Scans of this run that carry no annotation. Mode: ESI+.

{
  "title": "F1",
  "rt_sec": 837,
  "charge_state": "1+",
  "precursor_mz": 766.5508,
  "moz": [280.2192,375.2020,431.1875,487.2489,487.9324,651.5653,749.5049],
  "intensity": [4,5,21,100,3,3,21]
}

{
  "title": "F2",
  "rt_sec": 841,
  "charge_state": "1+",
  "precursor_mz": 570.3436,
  "moz": [104.1067,184.0728,185.0765,186.0771],
  "intensity": [6,100,33,20]
}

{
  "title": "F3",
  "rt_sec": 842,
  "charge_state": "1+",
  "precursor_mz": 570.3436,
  "moz": [184.0228,184.9940,186.0010,385.2881,550.4360,551.3637,552.3443,553.3820],
  "intensity": [70,29,14,6,4,34,100,3]
}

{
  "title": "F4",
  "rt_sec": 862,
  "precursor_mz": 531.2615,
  "moz": [385.2629,407.2825,408.4415,531.2599],
  "intensity": [1,19,2,100]
}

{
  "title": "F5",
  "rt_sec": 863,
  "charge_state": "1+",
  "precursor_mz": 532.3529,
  "moz": [319.1087,320.1118,375.1707,376.1740,431.2331,432.2368,487.2973,488.2994],
  "intensity": [2,4,52,100,26,97,4,38]
}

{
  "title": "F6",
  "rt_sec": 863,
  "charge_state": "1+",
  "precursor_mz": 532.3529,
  "moz": [431.2332,432.2234,487.3996,488.2838],
  "intensity": [7,21,17,100]
}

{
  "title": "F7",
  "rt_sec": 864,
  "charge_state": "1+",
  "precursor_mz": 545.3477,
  "moz": [184.0056,185.0630,526.3348,527.3576],
  "intensity": [100,12,72,50]
}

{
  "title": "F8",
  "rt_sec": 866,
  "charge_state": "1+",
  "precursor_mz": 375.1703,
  "moz": [263.0462,319.1088,375.1713],
  "intensity": [49,100,55]
}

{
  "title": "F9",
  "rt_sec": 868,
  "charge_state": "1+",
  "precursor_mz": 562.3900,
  "moz": [309.3610,334.3573,342.2857,452.4035,483.3360,487.3674,517.4722,526.7032,544.2625,545.3231],
  "intensity": [26,26,16,24,28,24,16,19,73,100]
}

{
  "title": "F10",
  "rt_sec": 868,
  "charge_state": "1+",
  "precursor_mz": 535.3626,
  "moz": [320.1105,321.1136,322.1186,375.1781,376.1741,377.1776,378.1795,433.2412,434.2431,490.3035],
  "intensity": [9,13,9,5,35,100,95,19,32,4]
}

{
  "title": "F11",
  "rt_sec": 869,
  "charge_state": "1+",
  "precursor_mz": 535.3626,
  "moz": [433.2632,434.2509,489.3358,490.3040],
  "intensity": [6,18,26,100]
}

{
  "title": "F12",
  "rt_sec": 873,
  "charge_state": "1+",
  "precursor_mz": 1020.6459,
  "moz": [512.4360,531.3411,532.3612,533.3469,852.4172,883.6047,914.4645,939.5145,961.5093,1002.5520],
  "intensity": [27,51,100,68,31,27,36,27,45,51]
}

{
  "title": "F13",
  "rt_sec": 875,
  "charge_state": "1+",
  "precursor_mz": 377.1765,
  "moz": [263.0460,264.0494,265.0516,319.1088,320.1119,321.1146,377.1771],
  "intensity": [16,66,84,3,34,100,32]
}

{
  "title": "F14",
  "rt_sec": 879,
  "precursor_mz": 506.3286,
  "moz": [120.9664,375.1701,376.1737,377.1774,386.2747,408.2598,415.1865,432.2363,433.2400,489.3029],
  "intensity": [5,9,37,56,10,11,5,25,100,56]
}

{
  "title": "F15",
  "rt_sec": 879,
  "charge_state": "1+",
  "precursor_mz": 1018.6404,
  "moz": [531.4196,532.2870,555.9565,681.5371,907.3715,919.4736,957.4038,960.3872,980.4991,1001.7484],
  "intensity": [79,100,6,8,7,7,9,5,8,9]
}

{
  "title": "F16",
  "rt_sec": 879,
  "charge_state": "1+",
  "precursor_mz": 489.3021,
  "moz": [319.1081,320.1116,321.1140,375.1706,376.1740,377.1771,432.2330,433.2406],
  "intensity": [8,21,22,11,64,100,2,9]
}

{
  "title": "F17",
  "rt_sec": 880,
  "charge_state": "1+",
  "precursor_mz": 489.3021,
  "moz": [376.2166,377.1501,432.2242,433.2384],
  "intensity": [5,13,28,100]
}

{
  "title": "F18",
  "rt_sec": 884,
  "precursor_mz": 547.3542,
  "moz": [184.0727,185.0761,186.0774,187.0802,213.9449,319.0921,375.1591,409.4836,446.9298,475.9701],
  "intensity": [100,45,54,6,5,5,14,4,5,5]
}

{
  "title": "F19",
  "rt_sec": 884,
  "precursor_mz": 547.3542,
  "moz": [184.0739,185.0051,186.0310,187.0997,407.3127,425.4037,487.3382,505.2028,529.3884,530.4664],
  "intensity": [7,3,7,3,6,10,7,100,25,14]
}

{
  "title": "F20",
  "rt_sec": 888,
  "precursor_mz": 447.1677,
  "moz": [226.2095,323.9968,391.1978],
  "intensity": [17,12,100]
}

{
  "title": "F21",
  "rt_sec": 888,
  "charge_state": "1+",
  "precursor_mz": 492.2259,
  "moz": [161.0359,179.0463,241.0617,259.0124,335.0435,391.1059,447.1688],
  "intensity": [31,11,2,13,40,100,81]
}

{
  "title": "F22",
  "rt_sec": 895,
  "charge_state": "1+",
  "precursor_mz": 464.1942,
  "moz": [189.1754,219.9522,384.3832,408.2545,455.3093],
  "intensity": [30,30,99,100,73]
}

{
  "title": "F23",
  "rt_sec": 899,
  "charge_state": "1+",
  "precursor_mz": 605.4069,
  "moz": [153.1325,265.3094,267.3299,531.6721,544.0637,545.0939,546.4722,547.3680,560.4520,587.5280],
  "intensity": [8,33,11,13,16,8,21,100,21,52]
}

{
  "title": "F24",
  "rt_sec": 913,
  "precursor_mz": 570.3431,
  "moz": [167.8881,184.0076,185.0144,509.2083,510.1830,551.2742,552.2930],
  "intensity": [3,6,2,100,3,25,20]
}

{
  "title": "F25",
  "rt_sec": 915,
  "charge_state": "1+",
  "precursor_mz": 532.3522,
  "moz": [319.1082,375.1711,431.2336,487.2961,532.3537],
  "intensity": [4,100,80,29,5]
}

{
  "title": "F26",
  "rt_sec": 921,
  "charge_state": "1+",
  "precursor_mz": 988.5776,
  "moz": [532.3958,568.5498,571.4913,679.3907,707.4258,883.6598,929.4608,934.6151,944.6252,969.6085],
  "intensity": [28,35,24,50,63,81,55,59,100,21]
}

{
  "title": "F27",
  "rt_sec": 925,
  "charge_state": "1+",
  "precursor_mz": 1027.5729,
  "moz": [361.3008,501.1727,502.3766,505.1469,508.2884,526.3157,541.1688,648.3501,965.4719,966.5824],
  "intensity": [10,11,42,8,30,100,23,13,7,20]
}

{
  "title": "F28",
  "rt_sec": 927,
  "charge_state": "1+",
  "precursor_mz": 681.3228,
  "moz": [194.9073,250.1254,260.1216,397.3048,585.5571,594.6562,623.5106,639.3125,663.5366,664.4495],
  "intensity": [100,10,14,5,9,13,27,27,14,25]
}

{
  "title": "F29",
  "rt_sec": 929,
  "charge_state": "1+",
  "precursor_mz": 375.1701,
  "moz": [263.0460,319.1085,375.1709],
  "intensity": [49,100,55]
}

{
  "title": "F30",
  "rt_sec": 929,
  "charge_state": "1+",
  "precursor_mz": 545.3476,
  "moz": [104.1068,105.1099,158.1674,184.0728,185.0764,366.2403,376.1571,470.6534,512.4730,527.6279],
  "intensity": [54,12,3,100,18,3,3,3,3,3]
}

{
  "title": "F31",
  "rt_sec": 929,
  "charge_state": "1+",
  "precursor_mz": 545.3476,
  "moz": [184.0134,185.0379,526.3745,527.3519],
  "intensity": [37,3,100,80]
}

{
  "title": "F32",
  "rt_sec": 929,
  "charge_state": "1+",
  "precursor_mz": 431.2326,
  "moz": [98.9841,263.0461,319.1086,375.1709],
  "intensity": [4,41,100,66]
}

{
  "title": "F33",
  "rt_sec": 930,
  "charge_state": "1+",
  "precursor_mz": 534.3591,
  "moz": [320.1043,375.1683,376.1741,377.1772,431.2280,432.2372,433.2401,488.3000,489.3029,534.3599],
  "intensity": [2,18,77,92,9,46,100,8,45,10]
}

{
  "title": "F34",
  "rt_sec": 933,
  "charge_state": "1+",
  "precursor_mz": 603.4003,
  "moz": [265.2458,321.1136,404.2707,528.3641,547.1818,559.2526,560.2964,563.2513,567.6786,585.5710],
  "intensity": [94,31,30,32,100,25,29,43,27,74]
}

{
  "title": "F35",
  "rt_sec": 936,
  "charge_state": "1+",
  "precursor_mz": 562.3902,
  "moz": [184.0591,451.2987,452.2401,475.5049,488.2733,501.2531,505.3605,506.3683,517.3610,544.6454],
  "intensity": [6,67,100,8,10,19,7,12,5,11]
}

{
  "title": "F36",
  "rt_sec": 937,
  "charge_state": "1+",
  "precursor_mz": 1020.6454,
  "moz": [217.1886,291.2032,347.4016,532.2037,710.2286,959.0355,959.6735,962.8149,984.6034,1002.5671],
  "intensity": [22,21,20,28,21,21,29,21,22,100]
}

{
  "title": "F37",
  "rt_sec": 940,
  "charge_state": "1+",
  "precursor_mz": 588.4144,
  "moz": [388.2352,485.2618,525.3702,527.1214,543.2019,552.4724,553.3923,570.4304,571.4915,579.9380],
  "intensity": [16,22,20,57,18,12,12,100,24,11]
}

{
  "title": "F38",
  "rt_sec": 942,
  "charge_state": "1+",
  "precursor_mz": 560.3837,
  "moz": [295.2085,364.2091,461.3958,497.3957,499.2174,500.6700,502.2508,515.4738,542.5229,543.4926],
  "intensity": [3,4,3,44,14,6,100,26,4,18]
}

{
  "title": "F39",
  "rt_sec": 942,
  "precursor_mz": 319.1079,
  "moz": [263.0459,319.1085],
  "intensity": [100,63]
}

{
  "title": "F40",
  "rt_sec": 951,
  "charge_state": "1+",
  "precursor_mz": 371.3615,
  "moz": [259.1782,295.0485,325.3014,326.2710,327.1710,328.9265,343.3155,353.2969,355.0251,362.1894],
  "intensity": [66,20,43,100,20,63,16,70,54,22]
}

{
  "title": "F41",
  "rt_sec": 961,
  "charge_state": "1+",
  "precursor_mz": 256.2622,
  "moz": [148.9409,171.2030,192.1235,196.0545,197.1278,200.2210,214.1414,236.2370,239.2844,256.2652],
  "intensity": [3,3,5,9,6,5,7,6,5,100]
}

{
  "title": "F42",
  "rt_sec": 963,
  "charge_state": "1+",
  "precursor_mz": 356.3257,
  "moz": [245.2468,274.1972,281.2418,282.3046,293.1768,311.2743,320.1746,321.3083,338.3133,339.3067],
  "intensity": [3,4,6,3,3,12,100,11,15,7]
}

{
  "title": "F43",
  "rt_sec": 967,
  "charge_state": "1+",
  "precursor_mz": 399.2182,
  "moz": [165.1084,177.1585,196.1616,233.0016,249.1200,299.1474,316.0670,339.3269,381.1849,382.1705],
  "intensity": [35,20,15,11,11,20,100,12,20,36]
}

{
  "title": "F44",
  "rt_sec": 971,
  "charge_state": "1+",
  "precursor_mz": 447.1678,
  "moz": [158.9607,176.9747,215.0794,222.9764,258.9665,271.1964,279.0630,335.0853,391.1040,429.4168],
  "intensity": [6,5,11,16,21,10,26,72,100,5]
}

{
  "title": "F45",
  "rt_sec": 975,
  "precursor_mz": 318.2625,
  "moz": [98.9837,238.9713,252.2656,263.0459,270.2783,272.3263,282.2781,300.2216,300.2892,302.1669],
  "intensity": [8,4,7,34,7,5,72,6,100,6]
}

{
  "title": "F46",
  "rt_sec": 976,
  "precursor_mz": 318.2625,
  "moz": [206.0165,209.0970,245.1372,259.1729,263.0872,273.2278,282.3342,300.2487,301.1075,303.1531],
  "intensity": [6,8,5,3,75,6,25,100,14,4]
}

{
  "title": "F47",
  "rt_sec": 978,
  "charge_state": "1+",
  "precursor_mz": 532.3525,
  "moz": [319.1085,375.1709,431.2335,487.2961,532.3543],
  "intensity": [5,100,80,28,4]
}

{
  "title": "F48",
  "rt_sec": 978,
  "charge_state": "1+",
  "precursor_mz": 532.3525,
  "moz": [431.2758,486.5606,487.3384],
  "intensity": [22,16,100]
}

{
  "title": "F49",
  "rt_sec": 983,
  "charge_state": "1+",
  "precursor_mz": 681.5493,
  "moz": [277.1795,278.1506,282.2205,294.1800,352.2181,353.2153,487.3979,525.4309,605.5023,623.5687],
  "intensity": [19,26,54,100,40,27,29,18,28,60]
}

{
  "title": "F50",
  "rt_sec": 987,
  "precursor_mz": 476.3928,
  "moz": [341.4001,413.2928,431.2831,458.3306,459.3182],
  "intensity": [2,100,86,4,6]
}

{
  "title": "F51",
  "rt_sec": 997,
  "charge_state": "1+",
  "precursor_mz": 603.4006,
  "moz": [414.2910,462.3729,505.4879,518.3592,529.5018,544.1587,545.4091,550.4532,585.3284,586.5063],
  "intensity": [16,13,15,18,18,100,85,16,97,25]
}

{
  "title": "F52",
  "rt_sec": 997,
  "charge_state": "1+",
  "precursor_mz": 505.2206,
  "moz": [294.2522,442.3455,445.2355,449.1773,460.2240,487.3217,488.3249,489.2532,496.8535],
  "intensity": [2,3,2,6,3,38,100,2,13]
}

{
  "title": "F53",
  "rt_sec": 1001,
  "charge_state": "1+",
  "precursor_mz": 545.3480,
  "moz": [184.1173,318.3045,441.4539,447.3472,485.2200,487.4020,500.2845,526.7741,527.4874,528.4666],
  "intensity": [34,21,17,22,100,20,16,28,98,26]
}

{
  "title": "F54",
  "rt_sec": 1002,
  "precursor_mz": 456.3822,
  "moz": [183.9916,233.1047,337.3393,370.9294,393.4236,397.2927,411.3915,438.3603,439.3428,440.3825],
  "intensity": [24,10,11,14,16,12,36,87,100,17]
}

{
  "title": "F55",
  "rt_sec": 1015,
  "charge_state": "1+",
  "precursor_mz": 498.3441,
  "moz": [104.1069,184.0729,185.0766,186.0773,480.3339,498.3440],
  "intensity": [5,100,40,33,3,3]
}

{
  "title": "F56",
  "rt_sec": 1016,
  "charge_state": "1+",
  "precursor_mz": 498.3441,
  "moz": [184.0271,184.9853,186.0178,478.3873,480.3422,481.2919],
  "intensity": [64,34,27,4,100,2]
}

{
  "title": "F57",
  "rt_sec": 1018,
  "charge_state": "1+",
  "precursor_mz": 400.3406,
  "moz": [85.0321,165.1453,239.2119,240.1727,318.2236,341.2335,342.2460,383.2582],
  "intensity": [6,2,6,11,4,49,100,6]
}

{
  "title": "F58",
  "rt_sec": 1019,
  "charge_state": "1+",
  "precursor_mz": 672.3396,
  "moz": [345.8491,406.0450,518.3624,567.3818,574.3717,581.7881,584.9025,628.9810,654.2248,655.3065],
  "intensity": [10,11,18,18,17,10,12,9,100,31]
}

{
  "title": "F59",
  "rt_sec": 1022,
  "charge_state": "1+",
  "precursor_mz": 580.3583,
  "moz": [183.9928,184.8007,439.4050,477.2364,520.4074,525.2320,562.2946,563.3344],
  "intensity": [100,2,6,12,2,5,7,4]
}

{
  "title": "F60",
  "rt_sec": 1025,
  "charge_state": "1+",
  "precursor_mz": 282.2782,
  "moz": [111.0327,128.0948,156.0979,163.1505,177.0489,198.0168,212.2707,238.1179,247.2705,265.2762],
  "intensity": [10,14,6,7,6,12,13,12,100,87]
}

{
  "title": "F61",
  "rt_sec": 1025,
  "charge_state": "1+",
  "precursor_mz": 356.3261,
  "moz": [92.1192,95.0853,177.1693,285.0100,286.0094,287.0058,303.8465,340.2655],
  "intensity": [16,24,20,56,100,46,18,41]
}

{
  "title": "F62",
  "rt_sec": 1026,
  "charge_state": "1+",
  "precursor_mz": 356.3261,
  "moz": [212.2113,256.1214,267.0783,268.0379,268.9106,292.1779,300.2004,321.8697,338.2603,340.1076],
  "intensity": [47,40,41,100,34,31,40,29,90,32]
}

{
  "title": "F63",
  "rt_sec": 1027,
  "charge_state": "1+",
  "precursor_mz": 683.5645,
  "moz": [198.0919,280.3294,294.2267,354.2832,585.3889,589.5888,607.4718,625.4683,665.4679,666.4567],
  "intensity": [40,75,88,61,76,38,77,100,96,66]
}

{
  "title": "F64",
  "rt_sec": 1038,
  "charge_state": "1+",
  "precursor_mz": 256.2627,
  "moz": [124.1468,137.0959,138.1639,144.1745,210.1289,214.1570],
  "intensity": [34,88,48,39,77,100]
}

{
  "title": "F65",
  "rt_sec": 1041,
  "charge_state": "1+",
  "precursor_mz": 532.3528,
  "moz": [319.1090,375.1711,431.2338,487.2961,532.3536],
  "intensity": [6,100,59,17,3]
}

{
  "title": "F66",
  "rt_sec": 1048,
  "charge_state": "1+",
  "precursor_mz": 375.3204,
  "moz": [107.1050,125.0596,135.0367,142.1041,153.0384,155.0879,170.0798,172.1312,188.0577,216.1316],
  "intensity": [21,24,40,16,17,20,17,54,100,15]
}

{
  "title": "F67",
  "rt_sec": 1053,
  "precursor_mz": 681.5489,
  "moz": [184.0540,195.0852,277.2894,278.2673,294.2671,540.4208,605.5124,621.3839,623.5950,663.4754],
  "intensity": [44,27,25,24,70,35,32,20,100,53]
}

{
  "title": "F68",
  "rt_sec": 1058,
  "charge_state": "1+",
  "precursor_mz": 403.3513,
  "moz": [273.1411,283.2593,284.2898,322.0656,328.1961,329.1047,331.1605,340.3803,358.3101,385.3076],
  "intensity": [7,51,100,8,7,33,13,20,44,72]
}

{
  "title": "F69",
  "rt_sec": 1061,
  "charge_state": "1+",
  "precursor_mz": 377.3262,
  "moz": [177.2070,192.9906,195.0399,233.0778,264.0334,271.3093,317.2656,321.2253,345.2769,359.2313],
  "intensity": [13,9,100,14,9,13,10,38,25,77]
}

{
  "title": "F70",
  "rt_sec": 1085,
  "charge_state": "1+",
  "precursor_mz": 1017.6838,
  "moz": [104.1070,184.0731,478.3290,496.3396,522.3553],
  "intensity": [19,100,5,23,5]
}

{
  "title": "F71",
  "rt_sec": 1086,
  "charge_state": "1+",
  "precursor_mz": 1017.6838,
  "moz": [478.3483,496.3658,504.3503,510.3580,522.3723,536.4685,625.4779,679.3987,958.6952],
  "intensity": [16,97,10,9,100,7,45,7,2]
}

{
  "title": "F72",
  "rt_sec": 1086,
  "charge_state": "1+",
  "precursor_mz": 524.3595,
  "moz": [104.1068,184.0729,185.0765,186.0772],
  "intensity": [5,100,35,24]
}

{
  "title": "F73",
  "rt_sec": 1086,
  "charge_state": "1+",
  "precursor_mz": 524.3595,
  "moz": [184.0052,185.0021,185.9956,504.4056,506.3590],
  "intensity": [70,30,23,4,100]
}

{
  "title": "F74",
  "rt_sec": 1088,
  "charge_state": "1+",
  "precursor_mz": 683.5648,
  "moz": [198.1128,228.1485,256.2190,280.2256,294.2486,296.2761,498.4989,625.5195,633.3962,665.4951],
  "intensity": [36,31,52,78,100,43,36,81,99,53]
}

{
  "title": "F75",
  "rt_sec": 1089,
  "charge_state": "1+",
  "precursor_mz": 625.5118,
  "moz": [104.1068,184.0728,185.0766,315.9022,332.2434,467.3842,473.5779,484.3362,589.5051,607.5005],
  "intensity": [48,100,16,3,2,3,3,5,3,8]
}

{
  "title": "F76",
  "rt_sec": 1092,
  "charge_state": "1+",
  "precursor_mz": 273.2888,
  "moz": [95.0834,114.9407,157.0989,166.9994,196.1121,203.0326,216.0788,255.1730,255.2070,255.2540],
  "intensity": [30,25,29,24,100,26,27,74,36,41]
}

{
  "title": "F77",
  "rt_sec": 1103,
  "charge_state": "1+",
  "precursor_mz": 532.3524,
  "moz": [319.1089,375.1707,431.2332,487.2956,532.3500],
  "intensity": [4,100,81,27,4]
}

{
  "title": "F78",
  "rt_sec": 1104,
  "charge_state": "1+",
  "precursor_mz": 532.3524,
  "moz": [431.1841,487.2612,487.8827],
  "intensity": [24,100,4]
}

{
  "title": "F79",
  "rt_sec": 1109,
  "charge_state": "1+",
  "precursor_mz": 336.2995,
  "moz": [150.0058,156.1312,173.1976,178.1147,273.2257,290.1685,292.2895,308.2672,318.2612,319.3004],
  "intensity": [7,12,7,17,8,15,9,11,39,100]
}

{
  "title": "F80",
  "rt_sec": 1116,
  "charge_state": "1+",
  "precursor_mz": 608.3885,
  "moz": [184.0054,467.5620,478.3914,496.3811,503.4592,522.4626,534.4579,590.4429],
  "intensity": [100,2,3,28,2,9,3,16]
}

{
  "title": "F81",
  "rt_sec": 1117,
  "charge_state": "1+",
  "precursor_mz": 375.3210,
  "moz": [125.0264,134.9781,142.0632,155.0305,171.0422,172.0577,173.1017,188.0415,216.0742,217.1003],
  "intensity": [19,13,37,33,18,81,14,100,38,35]
}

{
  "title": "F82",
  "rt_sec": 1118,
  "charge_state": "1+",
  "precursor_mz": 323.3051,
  "moz": [165.1257,243.2285,259.3024,261.1624,278.1744,287.2487,295.3275,296.2549,305.2160,306.2132],
  "intensity": [3,4,4,15,100,5,5,4,20,10]
}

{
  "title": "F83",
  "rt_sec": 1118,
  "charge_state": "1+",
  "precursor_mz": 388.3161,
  "moz": [163.0913,191.0471,233.0611,269.3295,282.3324,332.2449,343.1808,353.1949,356.6779,371.2684],
  "intensity": [22,6,9,19,10,24,100,11,9,51]
}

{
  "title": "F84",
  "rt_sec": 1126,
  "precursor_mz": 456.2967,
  "moz": [155.0094,184.0726,271.1528,282.2763,284.2862,313.2726,314.2761,315.2787,395.2444],
  "intensity": [3,10,9,2,3,31,20,100,3]
}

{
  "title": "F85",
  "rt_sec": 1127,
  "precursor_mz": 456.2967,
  "moz": [271.1131,313.2389,314.2179,315.2457,411.2845,436.2712,438.2692],
  "intensity": [5,6,5,19,16,5,100]
}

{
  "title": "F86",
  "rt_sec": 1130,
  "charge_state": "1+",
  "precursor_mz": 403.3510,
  "moz": [207.1079,209.0636,233.0169,284.2260,313.2898,322.0885,367.1516,368.3612,375.3789,385.4202],
  "intensity": [18,17,30,41,19,16,33,15,18,100]
}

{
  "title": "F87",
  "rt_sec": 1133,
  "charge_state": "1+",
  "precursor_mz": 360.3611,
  "moz": [119.0289,120.0090,205.2276,237.0969,240.2110,241.2393,291.1513,325.1845,342.2855,343.2873],
  "intensity": [82,19,4,4,100,63,3,4,7,21]
}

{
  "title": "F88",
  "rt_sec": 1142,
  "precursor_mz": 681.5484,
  "moz": [183.9755,292.1074,341.1926,463.3929,540.4703,561.5851,583.4858,622.3544,623.5676,663.4153],
  "intensity": [13,19,47,15,18,15,20,17,100,71]
}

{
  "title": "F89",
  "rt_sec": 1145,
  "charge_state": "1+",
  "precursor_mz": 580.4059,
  "moz": [183.9904,340.1403,364.2417,439.2798,498.2912,520.4681,521.2725,522.3652,524.3967,562.4644],
  "intensity": [74,4,16,60,7,4,3,100,4,17]
}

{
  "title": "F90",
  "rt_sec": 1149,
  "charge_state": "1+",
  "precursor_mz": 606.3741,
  "moz": [151.0571,152.1968,183.9896,209.1011,267.2332,268.1453,280.7371,432.4078,546.4717,588.5612],
  "intensity": [11,4,100,5,16,8,5,5,5,14]
}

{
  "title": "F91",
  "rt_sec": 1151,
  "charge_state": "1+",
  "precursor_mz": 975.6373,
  "moz": [648.6466,678.5613,790.7705,877.7716,888.2919,889.6768,914.6515,943.4158,957.7327,958.7000],
  "intensity": [25,19,37,42,78,96,28,19,100,36]
}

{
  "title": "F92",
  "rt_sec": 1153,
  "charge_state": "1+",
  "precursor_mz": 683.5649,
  "moz": [172.0204,198.0435,280.2187,286.1642,292.1685,294.1599,607.6494,624.9604,625.6199,665.4639],
  "intensity": [18,28,43,18,16,85,16,15,100,20]
}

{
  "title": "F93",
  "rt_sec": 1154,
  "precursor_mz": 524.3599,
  "moz": [167.9786,184.1453,185.0915,186.0850,463.2112,504.3685,505.7050,506.3729],
  "intensity": [4,16,6,3,28,6,5,100]
}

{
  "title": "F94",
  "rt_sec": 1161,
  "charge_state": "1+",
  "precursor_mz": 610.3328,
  "moz": [149.0445,184.0729,221.0839,239.0942,281.0507,285.0089,299.0611,341.3034,355.0692,425.3253],
  "intensity": [11,52,17,9,11,17,12,10,62,100]
}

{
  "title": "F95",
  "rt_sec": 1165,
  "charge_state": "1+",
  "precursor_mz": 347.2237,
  "moz": [142.1639,144.0507,170.1386,204.0682,206.1434,206.9292,208.2066,264.1497,330.2610,331.1846],
  "intensity": [3,6,10,4,34,3,4,36,100,31]
}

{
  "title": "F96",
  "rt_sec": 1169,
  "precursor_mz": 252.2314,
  "moz": [112.1068,137.0258,154.1083,196.2131,206.1302,207.1003,217.2136,224.2121,234.1481,235.2007],
  "intensity": [36,22,25,21,34,21,52,39,32,100]
}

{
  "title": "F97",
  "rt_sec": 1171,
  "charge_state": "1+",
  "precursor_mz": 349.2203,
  "moz": [170.0675,195.1779,206.0821,207.0059,208.0538,265.3118,266.1791,292.1813,331.3593,332.1622],
  "intensity": [15,2,3,3,34,2,67,2,9,100]
}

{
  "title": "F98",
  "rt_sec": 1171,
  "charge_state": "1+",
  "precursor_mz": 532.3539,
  "moz": [146.9812,319.1082,375.1707,390.3060,391.3102,431.2333,473.2633,487.2957,532.3518],
  "intensity": [3,4,100,2,9,79,2,28,5]
}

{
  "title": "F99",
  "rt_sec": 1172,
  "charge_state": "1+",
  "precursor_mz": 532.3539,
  "moz": [391.3338,431.2169,473.2753,487.2656,514.4506],
  "intensity": [4,22,8,100,3]
}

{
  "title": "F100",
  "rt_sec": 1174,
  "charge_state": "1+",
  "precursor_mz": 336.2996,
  "moz": [177.1367,252.2757,279.1281,280.2793,292.0897,293.1365,301.3456,308.2312,318.2627,319.3173],
  "intensity": [12,10,8,16,8,20,31,8,33,100]
}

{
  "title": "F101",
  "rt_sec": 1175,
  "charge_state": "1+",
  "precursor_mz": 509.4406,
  "moz": [184.0217,341.3075,411.2894,421.2227,422.2447,453.1718,477.5203,491.3271],
  "intensity": [2,4,5,11,100,13,6,11]
}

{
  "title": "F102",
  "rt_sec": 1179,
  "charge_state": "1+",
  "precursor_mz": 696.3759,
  "moz": [430.3024,445.5301,463.3710,573.3519,597.5441,639.3342,640.3550,678.4359,679.4411,696.3746],
  "intensity": [6,4,5,13,6,4,9,14,6,100]
}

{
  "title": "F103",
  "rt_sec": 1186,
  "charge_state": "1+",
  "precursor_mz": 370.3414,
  "moz": [106.0861,116.9678,192.8972,195.0355,268.9478,310.9945,328.0811,328.2355,329.0077,352.2567],
  "intensity": [5,27,4,100,4,3,22,3,4,3]
}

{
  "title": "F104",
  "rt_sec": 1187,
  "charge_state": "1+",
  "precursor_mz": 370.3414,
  "moz": [217.0915,222.1366,230.1848,310.2234,311.2772,314.2648,324.3076,328.1511,352.3872,353.2917],
  "intensity": [26,23,22,38,35,21,42,100,73,26]
}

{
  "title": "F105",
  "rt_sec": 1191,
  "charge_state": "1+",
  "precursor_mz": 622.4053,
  "moz": [184.0813,388.2481,449.3698,478.3723,480.3538,496.4409,498.3769,525.3043,569.4244,604.1611],
  "intensity": [43,14,8,15,8,100,13,6,9,32]
}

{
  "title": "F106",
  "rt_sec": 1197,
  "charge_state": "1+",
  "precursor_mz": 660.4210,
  "moz": [184.0992,473.5623,475.4731,506.4542,548.4966,599.2294,601.4481,605.2330,642.2999,643.3682],
  "intensity": [100,9,24,10,8,8,38,8,25,11]
}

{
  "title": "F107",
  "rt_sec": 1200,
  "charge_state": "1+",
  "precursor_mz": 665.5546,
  "moz": [124.9992,164.9200,170.1196,180.0991,184.0728,185.0763,194.1145,223.1144,313.1177,352.2450],
  "intensity": [5,16,4,16,100,17,30,4,8,6]
}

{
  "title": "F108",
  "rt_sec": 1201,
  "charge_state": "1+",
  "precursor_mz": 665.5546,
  "moz": [525.4540,564.2736,568.4752,605.2632,609.4946,622.6516,623.3917,631.2949,647.6019,648.4503],
  "intensity": [38,64,61,50,39,65,100,50,46,63]
}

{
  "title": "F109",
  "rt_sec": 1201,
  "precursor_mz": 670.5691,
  "moz": [146.9814,184.0728,207.9977,341.3042,485.3223,486.3258,487.3374,529.3505,610.3181,611.3261],
  "intensity": [11,9,12,7,16,18,100,9,16,97]
}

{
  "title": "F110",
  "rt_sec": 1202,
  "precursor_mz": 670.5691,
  "moz": [207.9796,442.2781,443.2598,488.5192,572.4601,584.1943,611.4147,614.2721,639.3610,652.4362],
  "intensity": [36,39,50,32,34,33,96,42,35,100]
}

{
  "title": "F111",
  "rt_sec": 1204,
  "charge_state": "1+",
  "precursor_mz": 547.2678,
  "moz": [327.2314,339.4044,340.2930,441.3801,491.1447,502.2933,504.3733,528.5464,529.4014,530.4593],
  "intensity": [3,7,6,4,100,6,4,4,21,21]
}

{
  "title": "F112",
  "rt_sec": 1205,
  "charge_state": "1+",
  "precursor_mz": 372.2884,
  "moz": [283.2224,302.0114,314.0111,327.2418,331.3074,337.2874,354.2413,355.1269,356.1944,370.3816],
  "intensity": [67,38,33,77,28,39,100,60,83,27]
}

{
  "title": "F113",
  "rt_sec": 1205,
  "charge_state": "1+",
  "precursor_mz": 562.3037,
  "moz": [313.3003,341.3854,421.4264,433.2731,464.3937,501.5065,504.4288,517.4384,543.6677,544.4356],
  "intensity": [64,27,81,55,42,24,65,40,57,100]
}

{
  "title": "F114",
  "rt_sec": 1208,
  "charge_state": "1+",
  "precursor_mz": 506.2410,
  "moz": [221.9750,225.1922,266.1789,445.5153,447.3874,489.2646],
  "intensity": [68,20,96,42,100,86]
}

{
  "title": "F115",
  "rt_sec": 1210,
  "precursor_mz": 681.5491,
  "moz": [306.0278,540.3981,583.3946,595.4373,622.4265,623.3286,649.4288,654.3892,663.1672,664.4147],
  "intensity": [58,46,47,47,44,100,59,41,85,74]
}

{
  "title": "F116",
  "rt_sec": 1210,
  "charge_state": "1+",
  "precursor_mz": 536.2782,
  "moz": [149.0445,184.0728,244.9970,281.0505,299.0611,323.0330,378.0942,379.0963,434.1566,435.1586],
  "intensity": [18,31,22,20,28,17,29,42,43,100]
}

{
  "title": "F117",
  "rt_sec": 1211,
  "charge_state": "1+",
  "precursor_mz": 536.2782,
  "moz": [433.1585,434.1360,435.1087,479.2097,480.1821,490.2716,491.1660,503.1175,518.5288,519.1667],
  "intensity": [5,40,100,2,9,3,13,5,8,14]
}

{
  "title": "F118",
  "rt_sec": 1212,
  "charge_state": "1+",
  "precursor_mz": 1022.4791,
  "moz": [586.2506,655.4205,810.3459,935.4139,936.6082,946.7882,962.4912,989.5359,1003.7146,1004.5652],
  "intensity": [30,100,25,87,35,28,32,27,66,90]
}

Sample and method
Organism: Mus musculus
Acquired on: LTQ Orbitrap Velos
Sample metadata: strain: C57BL/6J; extract: MPLEx chloroform/methanol, lipid phase; treatment: West Nile virus E218A mutant; material: brain cortex; time: 1 days; method: LC-MS/MS lipidomics, positive mode, C18 150 mm
Study: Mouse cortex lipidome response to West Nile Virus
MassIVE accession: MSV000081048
